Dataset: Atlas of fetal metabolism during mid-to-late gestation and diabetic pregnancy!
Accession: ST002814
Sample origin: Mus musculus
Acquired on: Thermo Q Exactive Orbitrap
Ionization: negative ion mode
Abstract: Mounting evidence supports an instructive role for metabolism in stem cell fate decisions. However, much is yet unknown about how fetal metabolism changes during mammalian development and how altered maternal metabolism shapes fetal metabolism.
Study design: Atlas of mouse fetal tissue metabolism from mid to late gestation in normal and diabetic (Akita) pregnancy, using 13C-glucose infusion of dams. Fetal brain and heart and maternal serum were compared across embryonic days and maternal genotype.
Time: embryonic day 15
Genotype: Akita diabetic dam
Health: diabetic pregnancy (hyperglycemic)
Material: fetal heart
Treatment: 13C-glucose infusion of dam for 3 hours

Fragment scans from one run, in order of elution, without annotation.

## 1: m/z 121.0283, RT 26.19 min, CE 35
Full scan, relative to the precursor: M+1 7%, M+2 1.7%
54.0559:4.5|70.0191:5.7|93.0331:11.3|94.9916:12.1|116.0086:5.3|121.0284:100.0

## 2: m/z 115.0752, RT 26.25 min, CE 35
68.9945:11.8|71.0124:100.0|71.0489:14.9|115.0753:57.9

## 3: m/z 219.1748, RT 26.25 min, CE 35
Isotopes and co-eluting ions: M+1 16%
219.0770:0.6|219.1164:0.8|219.1749:100.0|219.2107:0.8|219.2587:1.2

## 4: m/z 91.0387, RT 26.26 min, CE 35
59.0125:23.7|72.9487:8.3|72.9919:9.6|74.9894:100.0|75.9608:18.3|81.0376:10.1

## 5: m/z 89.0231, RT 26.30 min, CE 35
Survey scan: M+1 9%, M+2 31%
59.0124:4.4|61.9677:3.8|73.0101:11.0|82.9580:3.8|89.0231:100.0

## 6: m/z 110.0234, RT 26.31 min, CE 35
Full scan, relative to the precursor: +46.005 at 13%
64.5077:73.0|67.7438:81.2|80.6525:82.6|81.8328:86.1|91.5459:68.9|93.8343:100.0

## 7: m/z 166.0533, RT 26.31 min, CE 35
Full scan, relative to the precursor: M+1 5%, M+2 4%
79.9560:33.0|80.9638:3.2|166.0533:100.0

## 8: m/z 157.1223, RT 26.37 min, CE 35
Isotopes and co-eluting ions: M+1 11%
90.9701:10.4|113.0595:11.6|115.0901:1.8|157.1223:100.0

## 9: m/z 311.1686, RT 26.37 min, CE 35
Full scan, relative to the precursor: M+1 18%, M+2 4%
63.8933:1.1|91.0091:1.3|177.0117:1.8|180.1243:1.3|183.0108:10.0|213.1390:1.5|233.0978:1.7|237.1251:4.3|311.1687:100.0

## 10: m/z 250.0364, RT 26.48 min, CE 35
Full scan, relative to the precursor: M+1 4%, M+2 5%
166.0534:100.0

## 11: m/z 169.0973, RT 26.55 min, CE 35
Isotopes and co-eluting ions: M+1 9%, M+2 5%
71.0124:7.9|81.9515:2.0|125.0959:4.5|140.0706:2.4|169.0973:100.0

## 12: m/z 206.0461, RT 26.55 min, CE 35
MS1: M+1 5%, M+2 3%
79.9558:6.6|166.0533:100.0

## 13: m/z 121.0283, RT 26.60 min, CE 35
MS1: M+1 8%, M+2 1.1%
93.0332:13.5|94.8584:5.2|94.9915:10.1|121.0283:100.0

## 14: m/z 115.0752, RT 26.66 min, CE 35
59.0124:4.8|60.0594:4.6|68.9944:14.8|71.0126:100.0|71.0488:10.3|115.0752:46.9

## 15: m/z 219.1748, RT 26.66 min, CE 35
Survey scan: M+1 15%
219.0914:1.1|219.1161:0.6|219.1403:1.2|219.1750:100.0|219.2201:0.7|219.2510:0.5|219.2728:0.6

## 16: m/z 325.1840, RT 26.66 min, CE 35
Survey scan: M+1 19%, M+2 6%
75.9254:1.5|183.0109:6.1|212.1078:3.6|212.9132:1.8|325.1842:100.0

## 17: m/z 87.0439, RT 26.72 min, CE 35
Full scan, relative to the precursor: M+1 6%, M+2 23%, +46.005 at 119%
50.4305:4.1|63.6696:3.8|75.8513:5.1|87.0438:100.0

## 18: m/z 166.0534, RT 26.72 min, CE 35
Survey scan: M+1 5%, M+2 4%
79.9560:37.5|80.9638:3.0|166.0532:100.0

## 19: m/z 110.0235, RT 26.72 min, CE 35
55.6181:75.9|72.6760:96.7|76.9949:77.2|80.7326:81.7|82.2046:96.0|89.0399:100.0|105.3271:84.4

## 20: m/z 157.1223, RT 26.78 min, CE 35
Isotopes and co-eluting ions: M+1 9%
64.8850:1.8|90.9700:11.8|113.0596:10.3|113.0958:3.1|157.1224:100.0

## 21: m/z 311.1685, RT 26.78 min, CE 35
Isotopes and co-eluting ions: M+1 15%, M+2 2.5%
69.9528:1.3|97.0238:1.5|183.0114:6.3|214.8825:1.8|219.1134:2.1|237.1239:2.8|257.7736:1.6|311.1687:100.0

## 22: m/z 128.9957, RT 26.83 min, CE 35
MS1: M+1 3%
58.9925:70.8|68.9944:64.2|85.0282:5.0|128.9956:100.0

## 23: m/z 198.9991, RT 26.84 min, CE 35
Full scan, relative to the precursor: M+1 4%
58.9925:20.4|68.9944:25.0|128.9956:100.0|146.9862:13.0|180.9428:3.1

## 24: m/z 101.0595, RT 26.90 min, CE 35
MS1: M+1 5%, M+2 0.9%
57.0332:64.3|59.0125:100.0|59.0237:25.2|59.0486:15.5

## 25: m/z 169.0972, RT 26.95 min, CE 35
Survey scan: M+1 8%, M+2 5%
60.0078:2.0|71.0123:6.6|74.9606:1.7|79.0154:1.8|82.0284:2.3|91.0451:1.9|106.8867:1.9|125.0958:3.8|136.1300:2.0|140.0699:1.9|167.0116:1.9|169.0972:100.0

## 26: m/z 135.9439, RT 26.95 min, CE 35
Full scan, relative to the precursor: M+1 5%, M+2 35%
109.9407:100.0|135.9438:74.2

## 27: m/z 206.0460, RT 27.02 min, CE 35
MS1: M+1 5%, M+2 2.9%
79.9560:7.7|166.0532:100.0

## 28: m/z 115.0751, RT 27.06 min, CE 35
68.9944:17.8|71.0125:100.0|71.0489:18.7|87.0545:7.6|115.0751:49.8

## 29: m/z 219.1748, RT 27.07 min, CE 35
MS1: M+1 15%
219.0770:0.7|219.1163:0.9|219.1310:0.6|219.1749:100.0|219.2593:1.3

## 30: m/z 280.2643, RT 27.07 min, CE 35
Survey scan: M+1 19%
58.0285:100.0|111.0690:15.9|263.0632:14.2|280.2635:84.7
